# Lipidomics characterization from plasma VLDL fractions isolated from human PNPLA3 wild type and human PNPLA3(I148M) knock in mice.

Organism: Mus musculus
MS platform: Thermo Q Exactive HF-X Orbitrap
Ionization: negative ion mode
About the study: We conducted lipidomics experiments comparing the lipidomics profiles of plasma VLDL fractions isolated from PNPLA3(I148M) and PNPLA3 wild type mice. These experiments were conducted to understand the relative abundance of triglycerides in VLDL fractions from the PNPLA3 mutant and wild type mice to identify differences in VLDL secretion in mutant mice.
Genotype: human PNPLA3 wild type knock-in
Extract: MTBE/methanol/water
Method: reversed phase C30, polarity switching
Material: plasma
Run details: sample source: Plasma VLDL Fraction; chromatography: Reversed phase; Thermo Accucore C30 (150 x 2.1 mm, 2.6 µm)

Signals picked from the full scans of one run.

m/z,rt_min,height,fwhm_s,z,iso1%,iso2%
426.951,24.93,1.0e5,10,-,-,-
522.911,24.93,1.0e5,10,-,-,-
584.906,24.93,9.5e4,5,-,-,-
304.127,24.93,8.8e4,4,-,-,-
467.948,24.93,7.6e4,10,-,-,-
541.483,24.95,2.2e5,160,-,-,-
375.164,24.95,9.3e4,19,-,-,-
814.602,24.98,1.6e5,27,-,-,-
294.953,24.98,1.3e5,17,-,-,-
200.919,24.98,1.1e5,77,-,-,-
606.849,24.98,9.3e4,10,-,-,-
399.960,24.98,8.5e4,30,-,-,-
466.944,24.98,7.8e4,9,-,-,-
835.812,24.98,7.3e4,8,-,-,-
719.588,24.98,6.8e4,13,-,-,-
229.050,24.99,1.5e5,5,-,-,-
756.946,24.99,1.2e5,40,-,-,-
751.718,25.01,1.4e5,75,-,-,-
743.596,25.01,1.3e5,21,-,-,-
247.795,25.02,1.1e5,11,-,-,-
544.967,25.02,9.1e4,13,-,-,-
362.941,25.02,8.8e4,18,-,-,-
852.965,25.03,1.1e5,45,-,-,-
570.518,25.03,9.7e4,9,-,-,-
444.973,25.03,9.3e4,10,-,-,-
362.876,25.05,1.1e5,17,-,-,-
250.159,25.05,1.1e5,22,-,-,-
292.090,25.05,1.0e5,20,-,-,-
779.750,25.05,8.4e4,8,-,-,-
838.949,25.06,1.5e5,134,-,-,-
264.934,25.08,1.5e5,10,-,-,-
594.964,25.08,1.2e5,14,-,-,-
586.838,25.08,1.1e5,6,-,-,-
570.891,25.09,1.4e5,8,-,-,-
266.911,25.09,9.4e4,9,-,-,-
304.127,25.09,8.8e4,7,-,-,-
702.589,25.09,7.9e4,18,-,-,-
341.108,25.09,7.3e4,8,-,-,-
578.869,25.11,8.7e4,6,-,-,-
494.970,25.12,7.3e4,7,-,-,-
269.140,25.14,9.6e4,10,-,-,-
556.871,25.14,8.5e4,22,-,-,-
385.939,25.14,8.4e4,10,-,-,-
262.990,25.14,7.5e4,10,-,-,-
737.580,25.14,6.6e4,5,-,-,-
286.116,25.14,6.6e4,6,-,-,-
224.814,25.15,2.0e5,31,-,-,-
584.906,25.15,1.0e5,8,-,-,-
551.542,25.15,8.2e4,14,-,-,-
724.690,25.15,7.9e4,14,-,-,-
514.455,25.15,7.8e4,21,-,-,-
656.948,25.15,7.3e4,9,-,-,-
500.907,25.17,1.2e5,11,-,-,-
482.958,25.17,1.1e5,17,-,-,-
221.154,25.17,9.6e4,11,-,-,-
344.091,25.17,8.8e4,9,-,-,-
249.150,25.17,8.2e4,18,-,-,-
557.834,25.18,2.1e5,9,-,-,-
313.047,25.18,1.4e5,60,-,-,-
346.872,25.18,1.1e5,4,-,-,-
625.577,25.18,1.1e5,12,-,-,-
572.888,25.20,1.4e5,9,-,-,-
248.730,25.20,1.4e5,18,-,-,-
384.084,25.20,1.2e5,18,-,-,-
468.451,25.20,8.4e4,11,-,-,-
333.939,25.20,8.2e4,8,-,-,-
514.921,25.20,7.8e4,6,-,-,-
314.109,25.21,1.2e5,19,-,-,-
713.622,25.21,1.0e5,16,-,-,-
202.918,25.21,9.8e4,22,-,-,-
604.850,25.21,9.3e4,7,-,-,-
243.060,25.22,1.0e5,12,-,-,-
243.103,25.22,1.0e5,11,-,-,-
365.135,25.22,7.2e4,11,-,-,-
402.985,25.22,7.1e4,11,-,-,-
608.846,25.24,9.5e4,17,-,-,-
276.104,25.24,8.9e4,25,-,-,-
399.150,25.24,6.3e4,13,-,-,-
467.948,25.27,1.3e5,17,-,-,-
352.854,25.27,1.2e5,9,-,-,-
840.945,25.27,1.1e5,12,-,-,-
586.903,25.27,8.9e4,5,-,-,-
482.466,25.27,7.8e4,6,-,-,-
471.147,25.27,5.9e4,9,-,-,-
279.121,25.28,8.2e4,5,-,-,-
334.997,25.28,6.9e4,7,-,-,-
278.111,25.30,1.9e5,9,-,-,-
327.093,25.30,8.2e4,11,-,-,-
535.936,25.30,7.0e4,4,-,-,-
303.132,25.30,6.4e4,10,-,-,-
578.870,25.30,6.3e4,5,-,-,-
253.089,25.31,1.5e5,8,-,-,-
212.911,25.31,1.4e5,5,-,-,-
246.121,25.31,8.1e4,16,-,-,-
229.131,25.33,9.0e4,6,-,-,-
860.847,25.34,1.5e5,3,-,-,-
200.919,25.34,1.4e5,11,-,-,-
311.098,25.34,1.3e5,7,-,-,-
219.110,25.34,1.2e5,7,-,-,-
435.895,25.34,9.9e4,9,-,-,-
257.126,25.34,9.3e4,16,-,-,-
575.864,25.34,8.7e4,8,-,-,-
213.099,25.34,8.6e4,9,-,-,-
314.147,25.34,6.5e4,6,-,-,-
413.141,25.34,6.1e4,6,-,-,-
439.889,25.36,2.2e5,9,-,-,-
272.137,25.36,2.1e5,7,-,-,-
347.169,25.36,2.1e5,6,-,-,-
411.162,25.36,2.0e5,6,-,-,-
439.156,25.36,1.6e5,7,-,-,-
295.016,25.36,1.6e5,6,-,-,-
333.153,25.36,1.6e5,7,-,-,-
258.121,25.36,1.5e5,12,-,-,-
356.119,25.36,1.5e5,7,-,-,-
792.860,25.36,1.5e5,6,-,-,-
381.151,25.36,1.5e5,13,-,-,-
468.897,25.36,1.4e5,9,-,-,-
315.143,25.36,1.4e5,9,-,-,-
514.893,25.36,1.3e5,7,-,-,-
363.004,25.36,1.3e5,10,-,-,-
344.119,25.36,1.3e5,11,-,-,-
604.873,25.36,1.3e5,5,-,-,-
386.180,25.36,1.2e5,6,-,-,-
401.141,25.36,1.2e5,12,-,-,-
402.885,25.36,1.2e5,4,-,-,-
229.916,25.36,1.1e5,13,-,-,-
582.881,25.36,1.1e5,11,-,-,-
318.142,25.36,1.1e5,8,-,-,-
304.127,25.36,1.1e5,10,-,-,-
311.148,25.36,1.1e5,4,-,-,-
285.967,25.36,1.1e5,11,-,-,-
507.876,25.36,1.0e5,16,-,-,-
385.147,25.36,1.0e5,11,-,-,-
441.172,25.36,9.6e4,10,-,-,-
321.132,25.36,9.4e4,6,-,-,-
398.179,25.36,8.5e4,8,-,-,-
356.169,25.36,8.0e4,5,-,-,-
216.112,25.36,7.1e4,9,-,-,-
227.115,25.36,7.0e4,6,-,-,-
521.914,25.36,7.0e4,9,-,-,-
288.132,25.36,6.2e4,5,-,-,-
337.164,25.36,5.9e4,6,-,-,-
353.955,25.37,2.1e5,11,-,-,-
385.184,25.37,2.1e5,7,-,-,-
397.146,25.37,2.0e5,7,-,-,-
429.173,25.37,1.9e5,9,-,-,-
400.910,25.37,1.8e5,4,-,-,-
357.153,25.37,1.8e5,26,-,-,-
345.153,25.37,1.6e5,9,-,-,-
536.885,25.37,1.5e5,4,-,-,-
266.910,25.37,1.4e5,10,-,-,-
287.148,25.37,1.3e5,5,-,-,-
498.917,25.37,1.2e5,7,-,-,-
334.898,25.37,1.2e5,10,-,-,-
425.141,25.37,1.1e5,13,-,-,-
385.939,25.37,1.1e5,8,-,-,-
373.185,25.37,1.1e5,6,-,-,-
379.151,25.37,1.1e5,11,-,-,-
411.212,25.37,1.1e5,7,-,-,-
339.179,25.37,1.0e5,5,-,-,-
566.903,25.37,1.0e5,8,-,-,-
276.131,25.37,1.0e5,6,-,-,-
650.868,25.37,9.7e4,4,-,-,-
339.142,25.37,9.4e4,6,-,-,-
275.137,25.37,9.2e4,8,-,-,-
383.169,25.37,9.2e4,5,-,-,-
484.177,25.37,8.7e4,6,-,-,-
469.167,25.37,7.3e4,11,-,-,-
428.190,25.37,7.2e4,4,-,-,-
227.900,25.37,6.8e4,6,-,-,-
409.196,25.37,6.4e4,6,-,-,-
213.049,25.37,6.3e4,6,-,-,-
315.132,25.37,6.1e4,5,-,-,-
437.191,25.37,6.0e4,4,-,-,-
264.935,25.38,2.1e5,8,-,-,-
367.907,25.38,1.9e5,11,-,-,-
327.143,25.38,1.8e5,9,-,-,-
369.153,25.38,1.7e5,7,-,-,-
441.136,25.38,1.4e5,11,-,-,-
387.164,25.38,1.4e5,10,-,-,-
443.201,25.38,1.4e5,5,-,-,-
301.164,25.38,1.3e5,6,-,-,-
441.222,25.38,1.2e5,6,-,-,-
439.207,25.38,1.2e5,8,-,-,-
325.163,25.38,1.2e5,6,-,-,-
401.179,25.38,1.1e5,8,-,-,-
328.904,25.38,9.0e4,6,-,-,-
301.153,25.38,9.0e4,4,-,-,-
373.148,25.38,8.7e4,9,-,-,-
323.148,25.38,8.3e4,4,-,-,-
416.190,25.38,8.3e4,4,-,-,-
400.196,25.38,8.3e4,5,-,-,-
384.114,25.38,7.4e4,6,-,-,-
384.164,25.38,7.4e4,7,-,-,-
455.201,25.38,7.1e4,4,-,-,-
457.217,25.40,1.9e5,6,-,-,-
296.135,25.40,1.9e5,6,-,-,-
341.158,25.40,1.8e5,9,-,-,-
276.974,25.40,1.7e5,4,-,-,-
259.105,25.40,1.5e5,11,-,-,-
427.206,25.40,1.2e5,6,-,-,-
273.085,25.40,1.2e5,9,-,-,-
487.228,25.40,9.5e4,5,-,-,-
471.233,25.40,9.5e4,4,-,-,-
396.891,25.40,9.3e4,5,-,-,-
300.131,25.40,7.6e4,14,-,-,-
361.149,25.40,7.5e4,5,-,-,-
475.809,25.40,7.0e4,6,-,-,-
469.217,25.40,6.2e4,5,-,-,-
361.185,25.41,1.2e5,5,-,-,-
270.121,25.41,7.7e4,4,-,-,-
368.169,25.41,6.8e4,4,-,-,-
288.937,25.43,1.7e5,6,-,-,-
272.959,25.43,1.4e5,9,-,-,-
245.089,25.43,9.0e4,8,-,-,-
301.889,25.43,8.4e4,11,-,-,-
260.916,25.43,8.1e4,5,-,-,-
472.917,25.43,5.7e4,6,-,-,-
249.002,25.44,1.9e5,18,-,-,-
303.887,25.44,8.1e4,16,-,-,-
222.878,25.44,7.8e4,9,-,-,-
403.093,25.44,7.5e4,10,-,-,-
246.960,25.46,6.2e4,6,-,-,-
400.108,25.46,5.6e4,18,-,-,-
259.936,25.49,1.3e5,11,-,-,-
285.909,25.49,9.6e4,10,-,-,-
248.830,25.49,7.2e4,8,-,-,-
219.878,25.49,6.1e4,16,-,-,-
316.960,25.49,4.4e4,7,-,-,-
212.911,25.50,1.6e5,15,-,-,-
224.815,25.50,1.1e5,12,-,-,-
307.937,25.52,2.0e5,7,-,-,-
209.927,25.52,1.6e5,5,-,-,-
502.781,25.52,1.5e5,7,-,-,-
205.839,25.52,1.4e5,5,-,-,-
229.937,25.52,1.2e5,13,-,-,-
229.921,25.52,1.1e5,5,-,-,-
288.140,25.52,7.8e4,12,-,-,-
356.924,25.58,4.7e4,26,-,-,-
224.880,25.58,4.6e4,24,-,-,-
248.945,25.62,1.5e5,12,-,-,-
248.831,25.64,4.8e4,16,-,-,-
233.126,25.68,1.2e5,23,-,-,-
281.084,25.69,1.1e5,28,-,-,-
440.889,25.71,1.6e5,25,-,-,-
414.890,25.71,4.9e4,29,-,-,-
301.163,25.71,4.7e4,16,-,-,-
249.010,25.72,7.2e4,5,-,-,-
745.612,25.72,4.7e4,20,-,-,-
217.865,25.74,1.9e5,4,-,-,-
352.854,25.74,1.7e5,4,-,-,-
390.871,25.74,1.3e5,4,-,-,-
203.060,25.74,1.0e5,32,-,-,-
205.839,25.74,8.3e4,6,-,-,-
273.034,25.74,7.8e4,5,-,-,-
365.884,25.74,7.1e4,8,-,-,-
361.890,25.74,4.6e4,8,-,-,-
502.860,25.77,7.3e4,22,-,-,-
570.847,25.78,7.6e4,21,-,-,-
249.964,25.78,5.8e4,9,-,-,-
226.918,25.80,5.2e4,28,-,-,-
248.949,25.81,8.2e4,15,-,-,-
544.848,25.81,5.7e4,21,-,-,-
434.872,25.84,7.8e4,21,-,-,-
249.117,25.84,4.5e4,10,-,-,-
237.076,25.86,4.4e4,29,-,-,-
272.899,25.88,5.8e4,19,-,-,-
576.864,25.88,4.9e4,51,-,-,-
612.835,25.92,4.2e4,24,-,-,-
248.906,25.94,1.1e5,6,-,-,-
508.876,25.97,9.5e4,18,-,-,-
638.835,25.97,6.6e4,23,-,-,-
215.868,26.01,1.9e5,3,-,-,-
348.859,26.01,1.7e5,4,-,-,-
248.905,26.12,2.0e5,10,-,-,-
224.813,26.12,6.6e4,16,-,-,-
393.943,26.15,4.7e4,91,-,-,-
243.060,26.16,4.5e4,26,-,-,-
225.897,26.18,1.1e5,7,-,-,-
248.993,26.22,1.5e5,6,-,-,-
224.816,26.22,7.1e4,8,-,-,-
239.067,26.22,5.3e4,9,-,-,-
745.611,26.22,4.6e4,8,-,-,-
248.898,26.24,2.0e5,33,-,-,-
253.145,26.25,4.2e4,62,-,-,-
249.049,26.29,1.9e5,14,-,-,-
248.997,26.41,7.2e4,10,-,-,-
248.949,26.48,6.2e4,5,-,-,-
244.055,26.48,4.8e4,35,-,-,-
224.817,26.54,5.8e4,27,-,-,-
248.906,26.57,1.2e5,6,-,-,-
266.910,26.57,4.7e4,33,-,-,-
249.048,26.65,2.0e5,5,-,-,-
225.897,26.65,1.4e5,6,-,-,-
303.914,26.65,9.1e4,7,-,-,-
348.858,26.65,7.5e4,38,-,-,-
248.850,26.65,6.5e4,13,-,-,-
246.853,26.65,6.2e4,20,-,-,-
209.926,26.65,5.0e4,11,-,-,-
299.919,26.65,4.5e4,7,-,-,-
249.041,26.67,1.5e5,6,-,-,-
508.876,26.67,4.5e4,17,-,-,-
248.993,26.69,1.1e5,11,-,-,-
248.898,26.75,1.9e5,5,-,-,-
249.004,26.75,1.0e5,38,-,-,-
200.919,26.78,1.7e5,71,-,-,-
249.051,26.88,7.5e4,9,-,-,-
202.918,26.91,1.4e5,71,-,-,-
256.881,26.94,4.7e4,40,-,-,-
224.817,27.05,6.5e4,22,-,-,-
272.051,27.05,4.2e4,32,-,-,-
248.997,27.07,9.2e4,11,-,-,-
248.942,27.13,1.1e5,23,-,-,-
248.993,27.17,1.4e5,6,-,-,-
249.006,27.17,1.2e5,7,-,-,-
248.949,27.19,1.0e5,15,-,-,-
346.997,27.20,4.6e4,10,-,-,-
331.973,27.23,5.2e4,61,-,-,-
372.902,27.26,4.9e4,11,-,-,-
249.964,27.26,4.6e4,28,-,-,-
348.857,27.42,4.2e4,13,-,-,-
224.814,27.45,6.9e4,23,-,-,-
380.931,27.46,4.8e4,11,-,-,-
249.006,27.49,1.1e5,7,-,-,-
325.184,27.49,5.5e4,38,-,-,-
248.938,27.55,9.5e4,7,-,-,-
352.854,27.60,2.1e5,7,-,-,-
248.945,27.60,1.3e5,6,-,-,-
225.897,27.60,1.2e5,7,-,-,-
303.914,27.60,5.6e4,7,-,-,-
273.034,27.60,5.1e4,10,-,-,-
248.949,27.62,1.0e5,16,-,-,-
514.894,27.62,4.9e4,37,-,-,-
239.903,27.62,4.4e4,13,-,-,-
349.874,27.63,5.4e4,29,-,-,-
248.965,27.65,1.6e5,8,-,-,-
249.964,27.66,5.0e4,22,-,-,-
325.184,27.68,5.1e4,7,-,-,-
249.010,27.69,5.5e4,8,-,-,-
253.083,27.72,4.5e4,6,-,-,-
248.937,27.74,5.5e4,6,-,-,-
380.931,27.74,4.3e4,9,-,-,-
346.997,27.75,5.0e4,37,-,-,-
393.943,27.80,4.9e4,34,-,-,-
371.876,27.80,4.3e4,32,-,-,-
248.949,27.86,1.2e5,9,-,-,-
384.936,27.88,5.2e4,61,-,-,-
348.857,27.88,4.9e4,13,-,-,-
248.730,27.89,5.4e4,9,-,-,-
281.084,27.91,5.8e4,14,-,-,-
312.920,27.92,4.2e4,46,-,-,-
244.055,27.95,4.6e4,14,-,-,-
390.822,27.97,5.3e4,9,-,-,-
224.895,27.97,4.8e4,22,-,-,-
301.525,27.98,4.6e4,37,-,-,-
229.998,27.98,4.4e4,17,-,-,-
224.818,28.00,9.5e4,56,-,-,-
239.903,28.01,5.3e4,10,-,-,-
214.879,28.01,4.9e4,11,-,-,-
248.997,28.07,1.3e5,31,-,-,-
281.084,28.10,5.8e4,24,-,-,-
248.949,28.15,1.1e5,8,-,-,-
248.730,28.15,4.5e4,15,-,-,-
249.118,28.17,5.3e4,65,-,-,-
249.964,28.17,5.2e4,27,-,-,-
250.159,28.18,4.7e4,9,-,-,-
356.888,28.20,4.9e4,40,-,-,-
343.995,28.20,4.3e4,6,-,-,-
349.873,28.33,5.4e4,46,-,-,-
248.827,28.35,5.2e4,19,-,-,-
249.964,28.37,5.6e4,7,-,-,-
415.925,28.40,4.4e4,8,-,-,-
371.876,28.41,5.7e4,24,-,-,-
224.815,28.46,1.0e5,23,-,-,-
250.981,28.46,6.3e4,57,-,-,-
346.997,28.46,5.4e4,19,-,-,-
232.932,28.47,1.1e5,4,-,-,-
239.903,28.47,5.9e4,16,-,-,-
331.973,28.49,5.8e4,39,-,-,-
248.729,28.49,5.5e4,34,-,-,-
239.067,28.53,4.4e4,6,-,-,-
249.010,28.55,8.2e4,14,-,-,-
249.964,28.56,5.5e4,9,-,-,-
312.920,28.56,5.1e4,20,-,-,-
249.118,28.58,6.3e4,14,-,-,-
248.941,28.62,2.0e5,34,-,-,-
249.002,28.62,1.6e5,29,-,-,-
229.998,28.62,5.4e4,13,-,-,-
426.886,28.62,5.1e4,5,-,-,-
212.979,28.62,4.3e4,18,-,-,-
249.120,28.67,4.7e4,18,-,-,-
390.822,28.68,4.6e4,28,-,-,-
335.892,28.71,5.0e4,9,-,-,-
250.159,28.71,4.9e4,5,-,-,-
356.888,28.79,5.3e4,11,-,-,-
253.083,28.79,4.5e4,15,-,-,-
570.891,28.79,4.2e4,8,-,-,-
239.067,28.82,4.8e4,5,-,-,-
248.827,28.83,4.7e4,15,-,-,-
232.932,28.88,7.5e4,3,-,-,-
